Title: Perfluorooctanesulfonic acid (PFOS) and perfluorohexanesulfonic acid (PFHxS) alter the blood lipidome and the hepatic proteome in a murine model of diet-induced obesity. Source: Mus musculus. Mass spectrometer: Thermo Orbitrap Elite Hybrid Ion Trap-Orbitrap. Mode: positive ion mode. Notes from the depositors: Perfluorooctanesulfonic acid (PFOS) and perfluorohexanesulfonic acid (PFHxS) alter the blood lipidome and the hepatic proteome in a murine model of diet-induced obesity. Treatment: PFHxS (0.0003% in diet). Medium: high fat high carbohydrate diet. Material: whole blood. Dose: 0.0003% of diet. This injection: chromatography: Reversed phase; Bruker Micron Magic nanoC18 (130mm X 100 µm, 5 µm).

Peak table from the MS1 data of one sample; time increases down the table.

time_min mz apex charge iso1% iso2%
33.15 499.251 9.3e2 - - -
33.15 757.457 8.2e2 - - -
33.21 543.117 2.7e3 - - -
33.21 658.413 2.4e3 - - -
33.21 732.965 1.9e3 - - -
33.21 725.467 1.6e3 - - -
33.21 643.239 1.5e3 - - -
33.21 507.101 1.4e3 - - -
33.21 632.356 1.2e3 - - -
33.21 697.954 1.0e3 - - -
33.21 453.173 8.9e2 - - -
33.21 455.313 8.1e2 - - -
33.21 779.231 7.8e2 - - -
33.23 470.098 2.4e3 - - -
33.23 385.183 1.3e3 - - -
33.23 473.146 1.2e3 - - -
33.23 448.099 1.1e3 - - -
33.23 660.909 1.0e3 - - -
33.23 785.414 8.0e2 - - -
33.26 350.987 2.6e3 - - -
33.26 699.929 1.9e3 - - -
33.26 361.139 1.0e3 - - -
33.26 479.226 8.9e2 - - -
33.26 442.075 8.6e2 - - -
33.26 439.194 8.0e2 - - -
33.26 576.329 8.0e2 - - -
33.26 768.980 7.9e2 - - -
33.29 357.072 1.3e4 - - -
33.29 629.260 1.2e3 - - -
33.29 677.245 1.2e3 - - -
33.29 477.034 1.1e3 - - -
33.29 635.385 9.6e2 - - -
33.29 675.229 9.2e2 - - -
33.29 691.919 8.8e2 - - -
33.34 786.519 3.9e3 - - -
33.34 698.467 2.9e3 - - -
33.34 675.439 1.9e3 - - -
33.34 719.465 1.5e3 - - -
33.34 677.916 1.5e3 - - -
33.34 655.903 1.4e3 2 72 -
33.34 481.816 1.4e3 3 103 -
33.34 492.807 1.4e3 - - -
33.34 645.415 1.3e3 - - -
33.34 659.234 1.3e3 - - -
33.34 680.394 1.2e3 - - -
33.34 875.576 1.0e3 - - -
33.34 600.887 1.0e3 - - -
33.34 604.354 9.4e2 - - -
33.39 401.214 3.7e3 - - -
33.39 778.229 1.7e3 - - -
33.39 622.899 1.5e3 2 63 -
33.39 654.441 1.4e3 - - -
33.39 700.432 1.2e3 - - -
33.39 722.445 1.2e3 - - -
33.39 352.182 1.1e3 - - -
33.39 377.157 1.0e3 - - -
33.39 490.330 1.0e3 - - -
33.39 425.251 9.1e2 - - -
33.39 385.005 8.9e2 - - -
33.39 620.291 8.4e2 - - -
33.42 776.231 3.5e3 - - -
33.42 353.194 2.0e3 - - -
33.42 385.092 1.9e3 - - -
33.42 469.328 1.9e3 - - -
33.42 702.940 1.6e3 - - -
33.42 625.378 1.4e3 - - -
33.42 879.527 1.1e3 - - -
33.42 564.090 9.0e2 - - -
33.42 467.225 8.5e2 - - -
33.47 414.269 2.0e4 - - -
33.47 441.297 6.0e3 - - -
33.47 383.204 3.3e3 - - -
33.47 373.220 3.2e3 - - -
33.47 367.173 2.9e3 - - -
33.47 452.870 2.7e3 3 47 -
33.47 421.329 2.4e3 - - -
33.47 423.235 1.7e3 - - -
33.47 644.912 1.7e3 3 95 -
33.47 381.022 1.7e3 - - -
33.47 395.304 1.6e3 - - -
33.47 351.142 1.4e3 - - -
33.47 451.230 1.2e3 - - -
33.47 633.890 1.1e3 - - -
33.47 387.098 1.1e3 - - -
33.47 359.182 1.0e3 - - -
33.47 468.316 9.7e2 - - -
33.50 360.027 1.8e4 - - -
33.50 471.130 4.8e3 1 24 -
33.50 449.148 3.5e3 - - -
33.50 407.204 2.0e3 - - -
33.50 481.156 2.0e3 - - -
33.50 423.199 1.5e3 - - -
33.50 763.431 1.4e3 - - -
33.50 754.978 1.3e3 2 73 -
33.50 697.452 1.2e3 - - -
33.50 678.418 1.2e3 - - -
33.50 681.441 1.2e3 - - -
33.50 503.830 1.1e3 - - -
33.50 741.479 1.0e3 - - -
33.50 369.152 1.0e3 - - -
